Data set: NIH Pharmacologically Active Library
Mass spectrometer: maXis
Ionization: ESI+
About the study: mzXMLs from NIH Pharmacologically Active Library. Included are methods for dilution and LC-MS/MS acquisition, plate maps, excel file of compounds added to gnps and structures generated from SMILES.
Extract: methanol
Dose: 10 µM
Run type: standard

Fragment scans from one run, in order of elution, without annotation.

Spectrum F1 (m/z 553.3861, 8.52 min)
553.387 = 100
551.355 = 44
511.394 = 14
551.627 = 14
309.331 = 11
134.099 = 11
550.631 = 11
138.084 = 11
117.109 = 10
298.345 = 10
513.412 = 10
223.172 = 10
508.266 = 10
509.369 = 10
148.045 = 9
165.165 = 9
311.294 = 9
346.152 = 9
127.036 = 9
260.240 = 9
313.193 = 9
369.216 = 9
513.367 = 9
193.140 = 9
536.518 = 9
422.263 = 9
310.178 = 8
510.360 = 8

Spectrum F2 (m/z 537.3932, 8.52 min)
416.040 = 100
497.277 = 98
299.057 = 97
535.462 = 93
535.328 = 91
207.032 = 83
281.047 = 80
419.229 = 66
282.054 = 63
59.968 = 62
447.256 = 61
148.067 = 59
180.131 = 59
133.115 = 58
351.192 = 58
90.101 = 57
94.069 = 55
259.066 = 55
342.028 = 55
453.253 = 55
149.045 = 54
535.407 = 54
495.412 = 53
241.217 = 52
282.274 = 51
301.142 = 51
408.779 = 51
300.067 = 50

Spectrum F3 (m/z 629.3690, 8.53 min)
629.367 = 100
627.377 = 10
626.369 = 9
592.472 = 8
343.133 = 8
456.258 = 8
129.992 = 8
363.171 = 8
295.210 = 8
269.246 = 7
251.040 = 7
308.096 = 7
608.567 = 7
373.305 = 7
225.034 = 6
342.363 = 6
498.362 = 6
605.448 = 6
609.623 = 6
626.934 = 6
570.510 = 6
230.145 = 6
587.449 = 6
177.157 = 6
609.815 = 6
219.173 = 6
157.081 = 6
348.987 = 6

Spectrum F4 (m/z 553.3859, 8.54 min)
553.387 = 100
551.359 = 39
551.624 = 29
550.629 = 22
511.374 = 16
519.922 = 15
133.099 = 14
333.222 = 13
437.248 = 13
299.317 = 13
513.403 = 13
137.126 = 12
290.272 = 12
364.159 = 12
551.825 = 12
257.240 = 12
551.573 = 12
186.043 = 11
153.189 = 11
184.885 = 11
189.164 = 11
481.372 = 11
369.113 = 10
515.453 = 10
550.316 = 10
550.517 = 10
551.858 = 10
417.890 = 9

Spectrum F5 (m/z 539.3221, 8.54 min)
497.276 = 100
498.281 = 46
441.214 = 34
537.407 = 21
499.288 = 16
282.277 = 14
442.220 = 12
537.348 = 12
515.408 = 11
357.941 = 9
195.914 = 9
299.106 = 9
91.055 = 9
123.112 = 9
152.889 = 8
337.190 = 8
282.927 = 8
441.031 = 7
147.065 = 7
149.139 = 7
281.048 = 7
305.221 = 7
450.342 = 7
499.540 = 7
139.098 = 7
273.258 = 7
446.276 = 7
465.260 = 7

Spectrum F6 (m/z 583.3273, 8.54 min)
497.280 = 100
441.224 = 34
581.437 = 34
498.277 = 34
539.317 = 31
581.494 = 27
452.317 = 26
177.176 = 25
203.849 = 25
255.936 = 24
299.259 = 23
516.882 = 23
269.240 = 21
149.130 = 20
184.896 = 20
185.099 = 20
309.124 = 20
313.176 = 20
328.065 = 20
499.276 = 20
445.986 = 20
212.199 = 19
448.347 = 19
489.436 = 19
193.105 = 18
135.072 = 18
277.155 = 18
566.552 = 18

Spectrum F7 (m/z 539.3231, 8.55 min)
497.275 = 100
498.279 = 47
441.216 = 46
442.221 = 13
499.282 = 10
385.145 = 9
282.277 = 8
539.327 = 7
184.890 = 6
215.021 = 5
537.459 = 5
324.986 = 5
128.066 = 5
537.389 = 5
133.108 = 5
334.233 = 5
537.376 = 5
185.891 = 5
447.104 = 5
481.293 = 5
235.058 = 5
412.419 = 5
495.378 = 5
344.972 = 4
318.304 = 4
439.398 = 4
149.040 = 4
496.452 = 4

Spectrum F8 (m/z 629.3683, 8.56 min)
629.370 = 100
307.107 = 8
497.280 = 8
627.428 = 6
363.163 = 5
251.043 = 5
563.369 = 5
627.552 = 4
247.048 = 4
216.925 = 4
148.123 = 4
617.135 = 4
364.189 = 4
275.107 = 4
529.368 = 4
556.102 = 3
496.032 = 3
515.489 = 3
626.398 = 3
457.339 = 3
627.397 = 3
179.985 = 3
252.044 = 3
570.377 = 3
215.269 = 3
450.228 = 3
611.635 = 3
155.070 = 3

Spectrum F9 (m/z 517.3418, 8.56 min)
251.045 = 100
307.108 = 53
363.172 = 45
364.175 = 24
515.415 = 19
252.054 = 13
308.117 = 13
515.347 = 12
507.965 = 12
485.775 = 11
188.112 = 10
250.984 = 10
309.107 = 9
93.871 = 9
403.155 = 9
471.285 = 9
107.085 = 9
183.007 = 9
217.162 = 9
501.500 = 9
514.482 = 9
300.065 = 8
316.308 = 8
477.323 = 8
297.983 = 8
419.231 = 8
253.047 = 8
258.170 = 8

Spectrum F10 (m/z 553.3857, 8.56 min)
553.387 = 100
551.361 = 35
385.200 = 27
550.617 = 24
133.099 = 24
371.250 = 21
197.973 = 19
205.144 = 18
551.616 = 18
135.111 = 18
329.237 = 18
502.400 = 17
131.088 = 16
95.088 = 16
139.152 = 16
151.152 = 16
457.351 = 16
329.198 = 15
122.100 = 14
306.167 = 14
507.248 = 14
252.142 = 14
534.464 = 14
161.131 = 13
270.267 = 13
375.157 = 13
507.979 = 13
525.337 = 13

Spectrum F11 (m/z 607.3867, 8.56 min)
495.263 = 100
327.079 = 55
383.138 = 54
439.198 = 48
496.266 = 32
497.285 = 32
605.417 = 29
553.338 = 24
605.869 = 20
604.399 = 19
147.120 = 19
604.851 = 19
329.288 = 18
401.263 = 18
497.576 = 18
281.048 = 18
510.382 = 17
189.156 = 17
388.249 = 17
513.394 = 17
221.096 = 16
307.978 = 16
342.334 = 16
239.086 = 16
285.016 = 16
328.087 = 16
203.079 = 16
355.057 = 15

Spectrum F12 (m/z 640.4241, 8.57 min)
122.095 = 100
307.108 = 78
363.171 = 66
124.090 = 62
108.130 = 57
283.171 = 45
251.043 = 43
598.913 = 41
339.178 = 40
588.868 = 40
600.507 = 39
123.098 = 38
250.165 = 36
311.284 = 36
638.412 = 36
101.059 = 36
197.989 = 36
278.960 = 35
595.377 = 35
225.073 = 34
312.282 = 34
219.170 = 33
297.276 = 33
171.011 = 33
210.922 = 33
283.258 = 32
539.288 = 32
113.078 = 31

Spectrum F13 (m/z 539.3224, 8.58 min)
497.277 = 100
441.214 = 34
498.281 = 32
537.338 = 24
537.415 = 21
282.277 = 19
497.372 = 17
499.284 = 16
201.152 = 14
264.208 = 13
297.248 = 13
197.967 = 12
344.266 = 12
442.223 = 12
467.723 = 12
537.389 = 12
109.101 = 12
356.313 = 12
537.570 = 11
240.745 = 11
228.201 = 11
516.312 = 11
537.514 = 11
242.189 = 11
511.921 = 11
252.025 = 10
476.385 = 10
482.267 = 10

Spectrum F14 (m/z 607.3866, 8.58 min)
495.263 = 100
439.195 = 70
383.139 = 54
605.409 = 49
328.075 = 31
327.073 = 27
551.329 = 27
552.331 = 24
337.863 = 21
487.123 = 21
251.041 = 21
604.748 = 20
307.108 = 20
375.654 = 20
549.756 = 20
440.212 = 19
496.271 = 18
417.312 = 17
604.395 = 17
538.867 = 17
158.963 = 16
377.953 = 16
541.471 = 16
285.015 = 16
344.876 = 16
583.548 = 16
301.218 = 15
159.119 = 15

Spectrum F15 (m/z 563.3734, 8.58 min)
563.376 = 100
282.282 = 29
520.372 = 22
173.125 = 20
560.408 = 20
90.974 = 19
449.225 = 19
140.992 = 18
561.353 = 17
252.962 = 17
521.380 = 17
95.090 = 16
339.302 = 16
561.395 = 16
226.946 = 15
310.305 = 15
393.158 = 15
325.216 = 15
337.095 = 15
311.308 = 14
395.978 = 14
140.164 = 14
542.287 = 14
298.949 = 14
338.100 = 14
156.952 = 13
158.108 = 13
263.261 = 13

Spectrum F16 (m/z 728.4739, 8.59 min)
685.428 = 100
122.096 = 72
686.435 = 52
123.092 = 27
124.083 = 19
552.359 = 14
725.516 = 11
725.556 = 10
725.994 = 10
527.950 = 10
151.963 = 9
641.351 = 9
687.436 = 9
251.056 = 9
439.193 = 8
495.277 = 8
122.072 = 8
391.192 = 8
688.432 = 8
688.492 = 8
158.968 = 8
238.972 = 8
269.952 = 8
725.841 = 8
728.466 = 8
363.168 = 8
475.447 = 8
345.789 = 7

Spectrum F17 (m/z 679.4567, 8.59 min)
679.459 = 100
551.326 = 26
677.438 = 23
677.518 = 17
495.256 = 17
354.062 = 15
439.204 = 15
552.352 = 15
179.097 = 14
677.468 = 12
145.079 = 12
214.137 = 12
371.154 = 11
440.208 = 11
248.138 = 11
213.105 = 11
538.294 = 10
677.569 = 10
184.891 = 10
226.950 = 10
546.345 = 10
329.295 = 10
101.079 = 10
137.105 = 10
329.216 = 10
521.535 = 10
677.947 = 10
261.079 = 9

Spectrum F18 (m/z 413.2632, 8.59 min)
200.146 = 100
327.953 = 98
274.072 = 87
152.110 = 85
174.910 = 83
187.076 = 83
245.181 = 83
160.972 = 81
341.973 = 80
121.099 = 78
178.091 = 78
411.362 = 78
184.104 = 76
196.159 = 76
197.122 = 76
242.924 = 76
410.388 = 76
398.341 = 74
217.086 = 70
198.101 = 69
254.204 = 69
138.086 = 67
158.981 = 67
226.161 = 67
287.097 = 65
399.342 = 65
66.977 = 59
129.983 = 59

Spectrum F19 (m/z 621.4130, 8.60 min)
621.419 = 100
495.259 = 20
619.881 = 17
439.200 = 15
400.768 = 15
618.432 = 15
61.947 = 13
502.337 = 13
411.151 = 13
618.490 = 13
571.832 = 12
122.098 = 12
135.111 = 12
371.725 = 12
570.324 = 12
619.416 = 12
619.371 = 11
539.185 = 11
251.034 = 11
271.107 = 11
331.208 = 11
347.138 = 11
363.320 = 11
503.319 = 11
311.259 = 11
475.551 = 11
545.382 = 11
344.059 = 10

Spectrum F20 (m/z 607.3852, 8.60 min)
383.134 = 100
496.262 = 73
495.255 = 65
384.135 = 64
251.049 = 56
605.410 = 48
301.066 = 39
439.206 = 39
563.407 = 33
98.987 = 32
184.882 = 32
158.963 = 32
239.085 = 32
267.013 = 32
501.370 = 32
569.464 = 32
604.422 = 32
495.293 = 31
604.386 = 31
295.134 = 30
387.234 = 30
497.291 = 30
440.212 = 29
471.341 = 29
523.851 = 29
605.478 = 28
607.389 = 28
286.011 = 27

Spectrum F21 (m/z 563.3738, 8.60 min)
563.373 = 100
561.408 = 25
561.388 = 24
561.397 = 19
110.099 = 18
100.073 = 16
189.161 = 16
275.285 = 15
427.127 = 15
468.364 = 15
527.597 = 14
109.102 = 14
158.970 = 14
492.443 = 14
251.157 = 13
286.099 = 13
134.092 = 12
332.147 = 12
438.256 = 12
455.340 = 12
525.412 = 12
561.503 = 12
459.392 = 12
163.153 = 12
219.919 = 12
273.196 = 11
449.236 = 11
479.522 = 11

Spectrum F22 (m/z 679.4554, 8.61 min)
679.458 = 100
439.200 = 51
495.265 = 40
677.941 = 37
496.263 = 36
440.211 = 34
155.087 = 29
655.066 = 29
364.204 = 27
569.355 = 25
677.463 = 25
551.345 = 24
607.399 = 23
677.120 = 23
575.484 = 22
662.693 = 22
165.127 = 21
411.728 = 21
165.826 = 20
194.076 = 20
437.323 = 20
224.154 = 19
387.241 = 19
383.142 = 18
122.094 = 17
268.848 = 17
455.187 = 17
597.306 = 17

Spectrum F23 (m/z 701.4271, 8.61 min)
645.361 = 100
646.370 = 84
701.423 = 63
242.121 = 38
657.432 = 31
243.136 = 29
184.891 = 28
662.422 = 28
589.277 = 28
614.868 = 26
699.442 = 26
579.794 = 26
640.421 = 26
677.796 = 26
228.140 = 25
281.051 = 25
392.835 = 25
535.352 = 25
698.913 = 24
94.064 = 23
201.155 = 23
229.149 = 23
193.016 = 22
301.895 = 22
513.466 = 22
524.338 = 22
196.148 = 22
291.885 = 21

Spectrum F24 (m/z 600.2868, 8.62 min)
312.078 = 100
327.102 = 99
280.100 = 61
295.130 = 57
328.109 = 42
326.091 = 35
313.088 = 35
191.187 = 30
265.082 = 28
291.225 = 28
172.097 = 27
107.069 = 26
135.122 = 26
180.047 = 26
598.392 = 26
151.122 = 25
430.218 = 24
95.122 = 23
142.167 = 23
253.148 = 23
311.062 = 23
374.917 = 23
517.370 = 23
167.064 = 23
326.279 = 23
313.207 = 22
397.166 = 22
133.984 = 22

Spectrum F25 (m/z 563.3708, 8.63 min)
563.372 = 100
521.429 = 23
561.389 = 20
521.357 = 14
135.000 = 13
522.379 = 12
525.437 = 12
158.965 = 11
164.151 = 11
554.399 = 11
513.186 = 11
488.243 = 11
522.330 = 11
560.862 = 11
273.209 = 11
140.956 = 10
325.212 = 10
466.419 = 10
193.013 = 10
259.239 = 10
547.569 = 10
123.098 = 10
261.124 = 10
449.362 = 10
523.440 = 10
520.357 = 9
163.145 = 9
181.116 = 9

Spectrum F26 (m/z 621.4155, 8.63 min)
621.416 = 100
619.418 = 29
383.245 = 13
618.430 = 11
605.026 = 11
119.080 = 11
331.139 = 10
547.247 = 10
136.107 = 10
349.853 = 10
433.236 = 9
553.401 = 9
345.167 = 9
419.229 = 9
485.436 = 9
579.338 = 9
243.215 = 9
204.164 = 9
397.107 = 9
569.853 = 9
340.357 = 8
341.354 = 8
478.354 = 8
581.443 = 8
217.124 = 8
253.157 = 8
286.220 = 8
545.377 = 8

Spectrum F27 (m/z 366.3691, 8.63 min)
284.295 = 100
285.296 = 73
200.162 = 30
199.971 = 29
353.130 = 25
264.198 = 25
196.075 = 23
197.105 = 23
353.208 = 23
182.162 = 22
241.134 = 22
116.071 = 22
161.025 = 22
211.119 = 22
129.985 = 21
173.169 = 21
175.028 = 21
203.156 = 21
116.105 = 21
281.175 = 21
102.090 = 20
237.108 = 20
290.292 = 20
245.190 = 19
289.313 = 19
325.165 = 19
284.347 = 19
195.095 = 18

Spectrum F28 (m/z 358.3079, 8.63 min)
358.306 = 100
246.183 = 35
342.270 = 34
119.084 = 30
274.345 = 24
343.279 = 24
230.151 = 24
187.784 = 23
213.139 = 22
88.070 = 21
249.142 = 20
200.145 = 19
154.894 = 19
207.098 = 19
340.226 = 18
174.088 = 17
317.179 = 17
333.392 = 17
342.215 = 16
129.038 = 16
212.103 = 16
247.189 = 15
312.207 = 14
296.291 = 13
90.881 = 13
259.810 = 13
231.163 = 12
172.097 = 12

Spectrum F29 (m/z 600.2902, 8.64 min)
312.077 = 100
295.132 = 97
327.097 = 80
313.073 = 50
296.139 = 30
597.505 = 28
297.054 = 27
280.104 = 23
133.096 = 22
252.115 = 21
123.085 = 20
184.923 = 20
326.094 = 20
181.054 = 19
228.255 = 19
284.908 = 18
294.888 = 18
328.093 = 18
122.093 = 17
329.096 = 17
215.911 = 17
294.123 = 17
313.330 = 17
384.153 = 17
119.093 = 16
143.165 = 16
147.063 = 16
180.044 = 16

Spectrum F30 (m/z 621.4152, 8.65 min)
621.415 = 100
619.432 = 14
314.096 = 13
423.819 = 12
122.094 = 11
466.080 = 11
570.705 = 11
135.109 = 10
507.481 = 10
619.480 = 10
313.193 = 9
580.523 = 9
147.114 = 9
340.362 = 9
395.265 = 9
560.858 = 9
147.061 = 8
225.202 = 8
281.142 = 8
311.329 = 8
350.301 = 8
446.242 = 8
509.371 = 8
511.335 = 8
215.053 = 8
222.908 = 8
618.428 = 8
313.296 = 8

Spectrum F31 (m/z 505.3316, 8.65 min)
505.335 = 100
421.217 = 38
503.300 = 32
109.098 = 30
503.403 = 30
500.756 = 27
295.046 = 25
95.084 = 23
119.091 = 23
405.801 = 23
357.196 = 23
135.007 = 23
397.302 = 22
139.054 = 22
149.130 = 21
385.110 = 21
138.128 = 20
463.296 = 20
174.127 = 19
121.084 = 19
147.122 = 19
445.372 = 19
460.161 = 18
467.400 = 18
107.087 = 18
117.075 = 18
465.359 = 18
160.124 = 17

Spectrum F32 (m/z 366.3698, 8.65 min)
284.294 = 100
107.087 = 35
240.143 = 35
275.798 = 34
364.235 = 33
294.185 = 33
111.108 = 31
290.723 = 31
198.132 = 30
286.308 = 29
114.094 = 28
102.101 = 26
331.158 = 26
93.074 = 26
155.944 = 26
214.201 = 25
324.326 = 24
171.823 = 23
204.184 = 23
186.127 = 23
292.290 = 22
364.288 = 21
161.012 = 21
196.862 = 21
291.155 = 21
121.110 = 20
194.090 = 20
158.151 = 19

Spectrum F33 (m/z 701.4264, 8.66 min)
701.428 = 100
240.939 = 51
645.368 = 46
197.981 = 42
422.283 = 40
226.945 = 38
175.008 = 38
320.207 = 37
698.960 = 37
680.115 = 36
478.316 = 35
602.318 = 35
613.438 = 35
586.514 = 34
624.430 = 34
355.059 = 33
362.922 = 33
697.457 = 33
201.158 = 32
231.136 = 32
313.169 = 32
698.472 = 32
108.076 = 32
501.103 = 31
256.204 = 30
587.539 = 29
182.184 = 29
649.434 = 29

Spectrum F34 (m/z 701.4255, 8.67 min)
701.428 = 100
645.350 = 22
226.954 = 21
323.685 = 15
511.320 = 14
645.387 = 14
698.483 = 14
242.140 = 13
668.584 = 13
215.138 = 13
663.940 = 12
158.966 = 12
498.278 = 12
247.133 = 12
310.849 = 12
527.406 = 12
189.129 = 12
197.116 = 11
184.885 = 11
285.003 = 11
315.979 = 11
356.076 = 11
393.017 = 11
556.197 = 11
605.047 = 11
408.283 = 10
562.467 = 10
637.997 = 10

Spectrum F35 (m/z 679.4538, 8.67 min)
679.458 = 100
677.452 = 61
496.262 = 33
607.405 = 32
677.495 = 29
439.199 = 28
623.397 = 27
567.742 = 25
123.081 = 24
571.390 = 23
172.040 = 22
135.074 = 21
343.078 = 21
210.045 = 21
225.208 = 21
551.315 = 20
582.457 = 20
216.134 = 20
383.141 = 20
511.272 = 20
406.343 = 19
494.819 = 18
582.885 = 18
599.342 = 18
227.949 = 17
316.209 = 17
495.253 = 17
653.768 = 17

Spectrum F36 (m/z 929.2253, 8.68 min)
929.231 = 100
356.052 = 38
925.629 = 38
151.049 = 35
286.019 = 35
352.237 = 26
385.286 = 26
282.960 = 25
344.021 = 25
359.046 = 24
371.093 = 24
265.196 = 23
926.652 = 23
284.991 = 23
355.070 = 23
419.870 = 23
429.072 = 23
455.243 = 23
223.057 = 22
412.278 = 22
763.510 = 22
282.061 = 22
357.073 = 22
613.408 = 22
919.324 = 22
100.083 = 21
505.331 = 21
519.025 = 21

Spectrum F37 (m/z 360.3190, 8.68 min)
342.275 = 100
358.307 = 91
343.276 = 34
268.033 = 33
231.161 = 30
271.088 = 30
299.142 = 30
300.176 = 30
202.116 = 29
258.180 = 29
347.420 = 29
156.989 = 28
255.812 = 28
313.197 = 28
166.124 = 28
268.298 = 27
302.356 = 27
198.126 = 26
230.142 = 25
319.200 = 25
171.112 = 25
342.319 = 25
246.192 = 24
148.028 = 23
174.095 = 23
232.169 = 23
328.270 = 23
168.988 = 23

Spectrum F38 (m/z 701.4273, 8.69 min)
701.429 = 100
226.956 = 11
645.370 = 10
646.369 = 8
467.809 = 6
505.349 = 6
629.538 = 6
118.973 = 5
483.299 = 5
633.440 = 5
690.656 = 5
200.134 = 5
224.921 = 5
122.096 = 5
463.836 = 5
692.813 = 5
198.034 = 5
285.208 = 5
158.962 = 5
224.148 = 5
389.247 = 5
595.285 = 5
189.137 = 5
233.168 = 5
460.173 = 5
506.114 = 5
590.390 = 5
255.160 = 5

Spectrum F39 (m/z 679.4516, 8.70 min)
455.200 = 100
496.242 = 93
677.429 = 88
439.190 = 81
511.260 = 68
623.386 = 65
495.256 = 57
343.073 = 54
225.037 = 49
251.063 = 47
456.199 = 47
624.378 = 47
204.238 = 46
552.330 = 46
164.879 = 45
495.266 = 43
567.330 = 42
324.100 = 42
389.199 = 42
676.431 = 42
383.143 = 41
548.856 = 41
648.775 = 41
501.477 = 40
645.312 = 40
197.972 = 39
210.997 = 39
557.648 = 39

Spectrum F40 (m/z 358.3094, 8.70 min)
358.310 = 100
343.289 = 26
244.175 = 19
328.269 = 16
344.281 = 15
342.285 = 14
342.274 = 13
170.092 = 12
248.185 = 12
205.155 = 11
184.115 = 11
331.353 = 11
226.096 = 11
258.183 = 11
226.152 = 10
230.156 = 10
186.187 = 10
301.152 = 10
242.118 = 9
150.086 = 9
228.057 = 9
316.248 = 9
229.885 = 9
294.215 = 9
246.186 = 9
285.258 = 9
175.100 = 8
184.887 = 8

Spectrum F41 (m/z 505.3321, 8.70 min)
505.330 = 100
503.451 = 22
150.135 = 20
159.118 = 20
229.044 = 19
109.103 = 19
168.944 = 19
502.396 = 18
203.153 = 18
261.143 = 18
179.107 = 18
243.200 = 17
466.308 = 16
503.354 = 16
252.889 = 16
486.336 = 16
502.360 = 16
503.494 = 16
185.132 = 16
123.118 = 15
221.223 = 15
462.294 = 15
108.095 = 15
111.112 = 15
122.094 = 15
465.352 = 15
345.355 = 14
449.232 = 14

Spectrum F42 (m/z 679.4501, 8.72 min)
511.258 = 100
679.457 = 100
567.317 = 60
399.133 = 54
343.076 = 49
455.194 = 45
495.242 = 42
512.262 = 38
676.417 = 35
676.449 = 35
624.379 = 27
551.312 = 27
623.396 = 26
677.456 = 24
441.240 = 21
503.315 = 21
105.072 = 21
342.220 = 21
622.413 = 20
108.078 = 18
419.262 = 18
265.967 = 18
338.262 = 17
439.196 = 17
226.215 = 17
227.958 = 17
334.841 = 17
271.905 = 16

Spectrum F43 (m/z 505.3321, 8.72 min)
505.331 = 100
421.253 = 22
159.116 = 21
363.138 = 20
502.454 = 19
68.060 = 18
111.116 = 18
143.018 = 17
212.147 = 17
334.196 = 16
410.417 = 16
56.904 = 16
210.114 = 16
339.174 = 16
451.547 = 16
490.449 = 16
334.324 = 15
279.093 = 15
503.313 = 15
238.284 = 15
461.866 = 15
184.115 = 14
217.198 = 14
403.231 = 14
119.021 = 13
171.145 = 13
184.894 = 13
384.458 = 13

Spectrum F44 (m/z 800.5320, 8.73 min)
122.097 = 100
455.196 = 29
800.524 = 27
124.091 = 22
186.119 = 19
137.106 = 18
190.909 = 17
583.885 = 17
583.336 = 17
131.077 = 16
343.082 = 16
512.256 = 16
399.139 = 15
455.294 = 15
623.342 = 15
154.090 = 14
136.109 = 14
760.159 = 14
135.827 = 14
267.167 = 14
456.179 = 14
511.263 = 13
463.304 = 13
715.481 = 13
679.458 = 13
798.545 = 13
156.175 = 12
635.184 = 12

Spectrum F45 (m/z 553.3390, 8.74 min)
497.277 = 100
498.281 = 31
441.217 = 19
551.363 = 15
550.622 = 13
499.286 = 11
298.340 = 9
442.213 = 8
541.216 = 7
369.203 = 7
129.987 = 6
303.141 = 6
122.098 = 6
227.036 = 6
199.094 = 6
95.080 = 6
149.130 = 6
545.596 = 6
109.101 = 6
267.209 = 6
167.084 = 5
160.099 = 5
230.752 = 5
331.161 = 5
550.195 = 5
550.405 = 5
385.149 = 5
455.404 = 5

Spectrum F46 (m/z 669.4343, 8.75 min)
669.438 = 100
559.383 = 12
307.105 = 12
666.362 = 11
475.299 = 11
656.927 = 11
348.240 = 11
666.932 = 11
576.415 = 11
439.327 = 10
558.382 = 9
303.370 = 9
451.331 = 9
625.241 = 9
191.933 = 9
178.958 = 9
397.345 = 9
667.796 = 9
603.564 = 8
348.047 = 8
521.689 = 8
525.706 = 8
320.160 = 8
329.230 = 8
419.233 = 8
495.327 = 8
62.938 = 8
268.254 = 8

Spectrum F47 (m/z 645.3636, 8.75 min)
645.365 = 100
535.330 = 74
479.266 = 58
643.064 = 46
307.098 = 33
591.376 = 31
159.021 = 27
480.270 = 25
642.426 = 25
417.267 = 25
615.391 = 24
643.441 = 23
70.885 = 23
598.888 = 23
481.277 = 22
122.094 = 22
643.760 = 22
352.110 = 21
619.273 = 21
129.978 = 20
265.967 = 20
643.316 = 20
608.426 = 19
609.431 = 19
200.123 = 19
371.154 = 19
423.198 = 19
137.010 = 19

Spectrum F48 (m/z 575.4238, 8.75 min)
575.420 = 100
463.294 = 98
573.399 = 67
573.431 = 50
573.410 = 39
572.481 = 32
533.358 = 31
151.142 = 30
550.559 = 29
457.419 = 27
538.331 = 27
161.103 = 26
315.158 = 26
525.816 = 26
573.539 = 26
363.179 = 25
463.251 = 25
532.413 = 25
357.151 = 24
488.309 = 24
518.367 = 24
532.335 = 24
573.483 = 24
90.888 = 22
310.897 = 22
477.454 = 22
526.286 = 22
425.233 = 22

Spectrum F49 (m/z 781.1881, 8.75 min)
781.194 = 100
283.047 = 30
779.508 = 27
107.075 = 26
535.333 = 26
123.101 = 26
257.713 = 21
267.003 = 21
644.250 = 20
248.242 = 20
355.070 = 20
122.096 = 19
559.143 = 19
195.101 = 18
239.203 = 18
356.063 = 18
604.586 = 18
761.361 = 18
223.072 = 18
343.015 = 18
343.225 = 18
430.957 = 18
694.301 = 18
429.125 = 17
495.256 = 17
590.888 = 17
692.980 = 17
108.078 = 17

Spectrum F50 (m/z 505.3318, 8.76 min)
505.337 = 100
503.359 = 23
317.161 = 17
135.112 = 17
305.095 = 16
334.105 = 16
305.280 = 16
234.230 = 15
371.254 = 15
471.268 = 15
127.032 = 15
253.912 = 15
263.025 = 15
463.306 = 15
122.100 = 14
338.123 = 14
165.060 = 14
177.165 = 14
465.313 = 14
217.926 = 14
257.221 = 14
232.084 = 13
191.170 = 13
225.196 = 13
423.347 = 13
421.215 = 13
503.319 = 13
286.224 = 12

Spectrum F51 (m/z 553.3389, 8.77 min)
497.275 = 100
498.282 = 38
551.357 = 29
441.213 = 23
298.358 = 20
299.349 = 13
550.625 = 13
551.641 = 13
538.543 = 12
94.062 = 11
468.812 = 11
496.333 = 11
109.060 = 11
167.934 = 11
286.264 = 11
551.712 = 11
483.395 = 10
122.093 = 10
189.915 = 10
286.735 = 10
200.110 = 10
369.166 = 10
163.153 = 9
508.485 = 9
57.088 = 9
117.964 = 9
287.919 = 9
292.191 = 9
